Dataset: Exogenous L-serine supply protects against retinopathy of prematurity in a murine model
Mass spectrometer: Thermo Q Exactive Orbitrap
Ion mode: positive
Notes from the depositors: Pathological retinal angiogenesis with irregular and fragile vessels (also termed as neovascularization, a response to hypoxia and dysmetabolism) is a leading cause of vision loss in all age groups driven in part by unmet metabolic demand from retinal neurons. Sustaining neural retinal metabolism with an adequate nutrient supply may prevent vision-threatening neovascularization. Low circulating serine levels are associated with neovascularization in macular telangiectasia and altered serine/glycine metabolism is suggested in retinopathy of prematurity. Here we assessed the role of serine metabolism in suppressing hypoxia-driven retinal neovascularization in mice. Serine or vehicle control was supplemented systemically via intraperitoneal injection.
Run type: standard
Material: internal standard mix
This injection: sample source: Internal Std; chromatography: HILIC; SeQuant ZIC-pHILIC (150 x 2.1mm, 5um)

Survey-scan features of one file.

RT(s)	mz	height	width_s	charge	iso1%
1105	240.000	2.9e4	239	-	-
1105	97.040	7.4e3	175	-	-
1105	100.025	6.2e3	12	-	-
1106	265.111	8.3e3	33	-	-
1106	311.261	6.9e3	52	-	-
1108	144.951	2.3e4	23	-	-
1108	146.948	9.8e3	11	-	-
1109	145.014	2.4e4	10	-	-
1109	78.357	6.6e3	23	-	-
1112	229.143	7.0e3	69	-	-
1113	371.161	6.4e3	29	-	-
1114	145.108	1.2e4	18	-	-
1116	164.066	6.3e3	129	-	-
1117	140.021	6.2e3	17	-	-
1119	210.196	6.2e3	62	-	-
1120	142.086	6.4e3	40	-	-
1120	171.099	6.0e3	275	-	-
1120	72.045	6.0e3	17	-	-
1121	318.938	6.6e3	147	-	-
1123	153.090	6.0e3	140	-	-
1124	152.091	3.7e4	131	-	-
1124	144.951	2.5e4	19	-	-
1124	161.096	7.7e3	247	-	-
1125	354.924	7.4e3	7	-	-
1125	138.091	6.7e3	113	-	-
1127	241.031	1.3e4	207	-	-
1127	319.008	6.0e3	41	-	-
1128	342.853	4.5e4	12	-	-
1128	364.835	2.3e4	14	-	-
1128	386.817	9.8e3	14	-	-
1128	286.041	8.6e3	233	-	-
1128	221.149	6.7e3	14	-	-
1128	358.827	6.5e3	7	-	-
1130	105.954	4.4e4	30	-	-
1130	274.931	1.2e4	216	-	-
1130	388.341	1.1e4	224	-	-
1130	78.357	6.8e3	22	-	-
1131	279.011	1.4e4	232	-	-
1131	199.985	1.2e4	310	-	-
1131	258.946	6.4e3	103	-	-
1132	141.051	1.2e4	248	-	-
1132	240.004	1.0e4	227	-	-
1132	105.074	6.5e3	18	-	-
1134	74.108	1.1e4	36	-	-
1134	179.063	7.3e3	376	-	-
1136	169.133	8.6e3	306	-	-
1139	72.045	7.0e3	17	-	-
1141	216.035	9.6e3	306	-	-
1142	126.102	2.3e4	39	-	-
1142	399.345	6.0e3	44	-	-
1143	258.975	6.6e3	19	-	-
1143	267.108	6.0e3	61	-	-
1145	145.013	2.6e4	29	-	-
1145	94.065	7.6e3	370	-	-
1145	316.284	7.3e3	105	-	-
1145	420.318	6.9e3	149	-	-
1146	109.076	1.6e4	61	-	-
1146	171.959	9.3e3	198	-	-
1146	97.065	7.0e3	90	-	-
1146	137.107	6.6e3	17	-	-
1146	90.055	6.5e3	134	-	-
1146	78.356	6.1e3	43	-	-
1147	282.051	8.3e3	72	-	-
1147	313.284	6.1e3	12	-	-
1149	129.054	7.4e3	33	-	-
1149	184.180	6.5e3	171	-	-
1149	178.902	6.3e3	59	-	-
1150	144.951	2.3e4	8	-	-
1150	279.101	6.2e3	70	-	-
1150	380.916	6.2e3	15	-	-
1150	243.206	6.0e3	44	-	-
1152	316.978	2.7e4	214	-	-
1152	283.044	9.4e3	229	-	-
1153	116.002	3.0e4	438	-	-
1153	277.088	2.3e4	272	-	-
1153	220.990	1.6e4	215	-	-
1153	439.141	9.6e3	149	-	-
1153	140.081	7.2e3	41	-	-
1154	144.950	2.6e4	55	-	-
1156	213.126	6.6e3	130	-	-
1156	168.945	6.2e3	37	-	-
1156	222.024	6.1e3	23	-	-
1157	307.026	3.0e4	272	-	-
1157	182.165	6.4e3	11	-	-
1158	145.014	2.5e4	14	-	-
1158	74.109	9.4e3	22	-	-
1160	206.024	9.2e3	241	-	-
1161	120.102	8.1e3	37	-	-
1163	234.910	6.0e3	26	-	-
1163	153.090	6.0e3	51	-	-
1164	105.954	4.3e4	19	-	-
1164	275.927	2.0e4	219	-	-
1164	191.110	6.2e3	14	-	-
1165	235.060	3.3e4	272	-	-
1165	400.886	6.5e3	14	-	-
1165	157.028	6.2e3	48	-	-
1167	161.091	6.5e3	80	-	-
1168	298.929	6.8e3	96	-	-
1169	144.951	2.3e4	18	-	-
1169	122.008	6.5e3	95	-	-
1169	112.087	6.1e3	14	-	-
1171	220.925	3.7e4	283	-	-
1171	123.040	2.9e4	509	-	-
1171	208.990	1.1e4	212	-	-
1171	276.107	6.1e3	46	-	-
1174	282.047	1.5e4	200	-	-
1174	187.143	6.8e3	125	-	-
1174	371.161	6.6e3	24	-	-
1175	105.954	4.3e4	36	-	-
1175	96.958	3.6e4	281	-	-
1175	264.036	8.2e3	232	-	-
1175	293.062	6.7e3	96	-	-
1175	224.987	6.3e3	10	-	-
1176	184.060	7.0e3	239	-	-
1176	83.050	6.6e3	116	-	-
1176	242.104	6.1e3	72	-	-
1179	86.111	1.7e4	36	-	-
1179	352.908	8.0e3	106	-	-
1179	84.670	7.1e3	88	-	-
1179	359.239	6.0e3	10	-	-
1181	97.065	7.5e3	257	-	-
1181	259.189	6.2e3	83	-	-
1182	132.047	6.7e3	77	-	-
1185	134.117	6.2e3	32	-	-
1187	86.082	2.4e4	12	-	-
1187	253.945	2.0e4	208	-	-
1187	218.149	6.2e3	23	-	-
1189	168.945	6.9e3	44	-	-
1189	198.970	6.8e3	76	-	-
1189	356.879	6.5e3	28	-	-
1189	400.886	6.0e3	30	-	-
1190	86.111	2.4e4	39	-	-
1194	86.082	2.5e4	7	-	-
1196	239.996	1.0e4	87	-	-
1198	251.031	7.3e3	163	-	-
1201	439.141	6.9e3	54	-	-
1201	244.190	6.7e3	12	-	-
1203	254.974	3.5e4	240	-	-
1203	116.082	2.1e4	29	-	-
1203	277.981	1.2e4	192	-	-
1203	110.060	6.6e3	15	-	-
1203	112.087	6.2e3	36	-	-
1204	84.669	6.5e3	25	-	-
1205	144.950	2.8e4	12	-	-
1205	235.168	6.5e3	6	-	-
1205	225.195	6.1e3	58	-	-
1207	86.083	2.2e4	17	-	-
1207	137.107	7.9e3	25	-	-
1207	78.357	6.4e3	10	-	-
1207	87.094	6.2e3	52	-	-
1208	146.948	1.2e4	26	-	-
1208	74.085	1.1e4	109	-	-
1208	164.136	6.1e3	12	-	-
1210	365.047	1.3e4	43	-	-
1210	212.094	1.0e4	291	-	-
1210	382.315	7.0e3	36	-	-
1210	153.090	6.7e3	32	-	-
1211	105.954	4.3e4	27	-	-
1211	332.951	1.1e4	227	-	-
1212	74.108	1.1e4	52	-	-
1212	294.971	1.1e4	211	-	-
1214	164.128	6.3e3	29	-	-
1214	112.039	6.1e3	15	-	-
1216	293.062	8.3e3	69	-	-
1218	299.963	1.2e4	214	-	-
1218	316.283	7.0e3	47	-	-
1218	182.165	6.0e3	22	-	-
1218	164.066	6.0e3	58	-	-
1219	96.011	1.1e4	233	-	-
1221	125.090	6.3e3	52	-	-
1222	145.013	2.4e4	27	-	-
1222	130.933	9.7e3	167	-	-
1222	98.060	7.4e3	185	-	-
1222	73.077	6.5e3	51	-	-
1225	76.076	1.8e4	52	-	-
1225	229.143	7.8e3	237	-	-
1226	236.898	1.0e4	243	-	-
1226	288.202	7.7e3	63	-	-
1226	75.056	7.7e3	148	-	-
1226	298.929	6.2e3	75	-	-
1226	161.128	6.0e3	37	-	-
1227	144.950	2.5e4	22	-	-
1227	78.357	6.9e3	80	-	-
1227	274.273	6.1e3	81	-	-
1229	311.261	7.1e3	19	-	-
1229	169.133	6.9e3	166	-	-
1229	276.107	6.0e3	18	-	-
1230	316.283	6.9e3	91	-	-
1232	177.060	6.0e3	28	-	-
1233	117.074	1.9e4	23	-	-
1233	155.079	1.5e4	30	-	-
1233	313.284	6.1e3	30	-	-
1233	224.048	6.0e3	36	-	-
1237	417.864	1.3e4	11	-	-
1237	212.164	6.5e3	32	-	-
1238	74.108	1.2e4	35	-	-
1238	179.063	7.7e3	110	-	-
1238	290.867	7.5e3	76	-	-
1240	135.101	7.4e3	80	-	-
1240	100.040	6.5e3	12	-	-
1247	137.983	1.7e4	269	-	-
1248	185.117	7.9e3	266	-	-
1248	210.196	7.0e3	163	-	-
1249	145.013	2.6e4	25	-	-
1249	234.910	8.6e3	47	-	-
1249	372.149	8.6e3	30	-	-
1249	433.330	7.2e3	44	-	-
1249	324.146	7.1e3	149	-	-
1249	156.101	6.9e3	43	-	-
1251	353.935	9.3e3	188	-	-
1251	122.008	6.6e3	37	-	-
1251	84.670	6.5e3	11	-	-
1251	120.081	6.4e3	18	-	-
1251	238.963	6.3e3	36	-	-
1251	279.902	6.2e3	59	-	-
1251	378.861	6.0e3	8	-	-
1252	182.165	6.1e3	126	-	-
1254	144.950	2.5e4	8	-	-
1254	230.049	2.2e4	274	-	-
1254	274.893	1.6e4	161	-	-
1254	74.085	1.1e4	8	-	-
1254	86.082	8.6e3	55	-	-
1254	356.879	6.7e3	72	-	-
1254	258.946	6.5e3	98	-	-
1255	189.134	4.4e4	25	-	-
1255	242.972	3.3e4	143	-	-
1255	78.357	6.9e3	45	-	-
1255	225.041	6.8e3	12	-	-
1255	94.065	6.7e3	46	-	-
1255	258.916	6.2e3	19	-	-
1256	278.902	3.4e4	182	-	-
1256	382.315	6.1e3	26	-	-
1258	145.014	2.4e4	11	-	-
1258	203.052	1.5e4	68	-	-
1258	161.023	1.0e4	219	-	-
1258	338.869	8.6e3	186	-	-
1258	163.075	7.6e3	420	-	-
1258	124.112	6.9e3	61	-	-
1258	154.133	6.2e3	11	-	-
1259	105.954	4.2e4	29	-	-
1259	95.061	1.4e4	51	-	-
1259	280.928	6.2e3	45	-	-
1262	314.885	9.6e3	63	-	-
1262	187.143	7.9e3	105	-	-
1262	179.063	7.2e3	104	-	-
1262	252.996	6.4e3	43	-	-
1263	112.087	1.8e4	43	-	-
1263	146.948	1.1e4	21	-	-
1263	74.085	1.1e4	12	-	-
1263	380.916	7.3e3	57	-	-
1263	156.149	6.8e3	186	-	-
1265	322.866	1.4e4	54	-	-
1265	128.927	7.9e3	17	-	-
1266	144.950	2.3e4	8	-	-
1266	203.955	9.3e3	59	-	-
1266	226.904	9.0e3	52	-	-
1266	236.908	6.1e3	54	-	-
1266	142.086	6.0e3	34	-	-
1267	131.118	2.8e4	46	-	-
1267	145.013	2.4e4	8	-	-
1267	231.046	1.5e4	70	-	-
1267	324.920	1.2e4	58	-	-
1269	164.920	8.7e3	57	-	-
1269	420.318	8.2e3	74	-	-
1269	186.943	6.6e3	46	-	-
1270	300.884	2.7e4	59	-	-
1272	230.053	3.2e4	272	-	-
1272	130.957	7.0e3	41	-	-
1273	218.936	3.1e4	87	-	-
1273	244.190	8.0e3	80	-	-
1273	280.898	7.8e3	63	-	-
1273	191.073	6.7e3	7	-	-
1273	140.081	6.1e3	40	-	-
1276	280.910	6.9e3	54	-	-
1278	78.356	6.7e3	47	-	-
1278	250.079	6.3e3	46	-	-
1281	328.833	7.9e3	43	-	-
1281	249.024	6.1e3	35	-	-
1283	164.929	2.8e4	63	-	-
1283	240.917	2.5e4	58	-	-
1283	318.899	8.9e3	43	-	-
1283	322.846	8.5e3	215	-	-
1283	314.902	8.1e3	29	-	-
1283	325.159	6.7e3	18	-	-
1284	202.933	1.5e4	54	-	-
1284	264.888	6.2e3	47	-	-
1285	136.949	2.2e4	65	-	-
1285	144.949	1.7e4	17	-	-
1285	242.906	1.3e4	65	-	-
1285	380.857	7.6e3	57	-	-
1285	221.896	7.2e3	342	-	-
1285	360.850	6.4e3	50	-	-
1287	162.928	3.9e4	65	-	-
1287	145.014	2.7e4	29	-	-
1287	264.954	2.5e4	57	-	-
1287	380.873	1.7e4	40	-	-
1287	308.885	1.4e4	54	-	-
1287	251.031	1.2e4	70	-	-
1287	164.995	1.2e4	79	-	-
1287	446.845	8.6e3	32	-	-
1288	268.892	2.7e4	52	-	-
1288	140.959	2.0e4	68	-	-
1288	374.856	9.7e3	39	-	-
1288	97.040	7.5e3	91	-	-
1288	402.898	6.1e3	51	-	-
1289	144.101	7.1e3	26	-	-
1289	246.076	6.7e3	62	-	-
1289	78.357	6.4e3	18	-	-
1289	304.946	6.1e3	17	-	-
1291	340.881	2.9e4	46	-	-
1291	186.911	1.6e4	55	-	-
1291	296.917	6.4e3	39	-	-
1291	161.128	6.0e3	26	-	-
1292	168.945	5.6e4	52	-	-
1294	128.927	1.0e4	32	-	-
1294	74.086	9.9e3	22	-	-
1294	146.948	9.8e3	14	-	-
1294	128.980	8.5e3	26	-	-
1294	262.899	7.5e3	51	-	-
1294	238.963	6.5e3	11	-	-
1295	202.921	5.8e4	61	-	-
1295	175.143	5.4e4	66	-	-
1295	191.138	2.5e4	19	-	-
1295	208.938	1.2e4	48	-	-
1295	242.913	9.0e3	48	-	-
1295	144.063	7.6e3	95	-	-
1295	302.880	6.6e3	51	-	-
1295	252.996	6.2e3	30	-	-
1295	129.054	6.0e3	30	-	-
1296	124.112	6.0e3	25	-	-
1298	105.954	4.2e4	46	-	-
1298	69.034	7.0e3	18	-	-
1299	74.109	1.1e4	29	-	-
1299	274.273	7.0e3	105	-	-
1301	293.062	7.4e3	41	-	-
1302	280.927	8.1e3	18	-	-
1302	247.021	7.4e3	55	-	-
1303	218.895	2.9e4	18	-	-
1303	284.866	1.3e4	15	-	-
1303	180.903	1.1e4	17	-	-
1303	316.858	1.1e4	12	-	-
1303	294.876	9.8e3	11	-	-
1303	202.885	7.9e3	25	-	-
1305	256.891	1.4e4	14	-	-
1305	258.946	9.6e3	11	-	-
1305	234.909	8.0e3	11	-	-
1305	218.907	7.8e3	18	-	-
1305	244.190	7.2e3	15	-	-
1305	112.931	6.7e3	8	-	-
1305	236.898	6.2e3	7	-	-
1306	178.902	1.7e4	14	-	-
1306	146.947	1.2e4	58	-	-
1306	164.128	7.2e3	59	-	-
1306	406.804	7.2e3	17	-	-
1306	340.832	6.7e3	11	-	-
1306	196.877	6.7e3	11	-	-
1307	263.081	5.7e4	59	-	-
1307	234.868	1.9e4	12	-	-
1307	144.951	1.6e4	14	-	-
1307	156.101	6.7e3	42	-	-
1307	340.803	6.5e3	12	-	-
1309	178.873	4.8e4	11	-	-
1309	216.867	3.1e4	11	-	-
1309	298.812	3.0e4	10	-	-
1309	300.840	1.2e4	11	-	-
1309	194.876	1.2e4	11	-	-
1309	420.750	1.0e4	7	-	-
1309	382.794	9.6e3	8	-	-
1309	406.775	7.5e3	8	-	-
1309	258.851	6.6e3	10	-	-
1309	84.669	6.6e3	32	-	-
1309	316.814	6.2e3	6	-	-
1310	96.928	4.1e4	44	-	-
1310	338.805	2.8e4	10	-	-
1310	284.836	2.4e4	11	-	-
1310	404.776	2.4e4	11	-	-
1310	324.829	1.6e4	14	-	-
1310	460.743	1.1e4	7	-	-
1310	300.810	1.0e4	8	-	-
1310	526.714	8.9e3	8	-	-
1310	354.779	7.6e3	7	-	-
1310	466.777	7.4e3	8	-	-
1310	184.180	7.4e3	88	-	-
1310	234.881	7.3e3	7	-	-
1310	488.759	6.2e3	8	-	-
1312	388.802	4.7e4	15	-	-
1312	138.919	4.3e4	57	-	-
1312	510.740	1.9e4	11	-	-
1312	444.769	1.7e4	12	-	-
1312	366.821	1.7e4	12	-	-
1312	390.800	1.1e4	17	-	-
1312	450.803	1.1e4	18	-	-
1312	446.767	7.2e3	8	-	-
1313	144.950	2.6e4	69	-	-
1313	74.085	1.2e4	59	-	-
1314	288.275	8.6e3	98	-	-
1316	350.847	2.1e4	39	-	-
1316	268.863	2.0e4	50	-	-
1316	434.829	1.3e4	36	-	-
1316	456.811	1.2e4	28	-	-
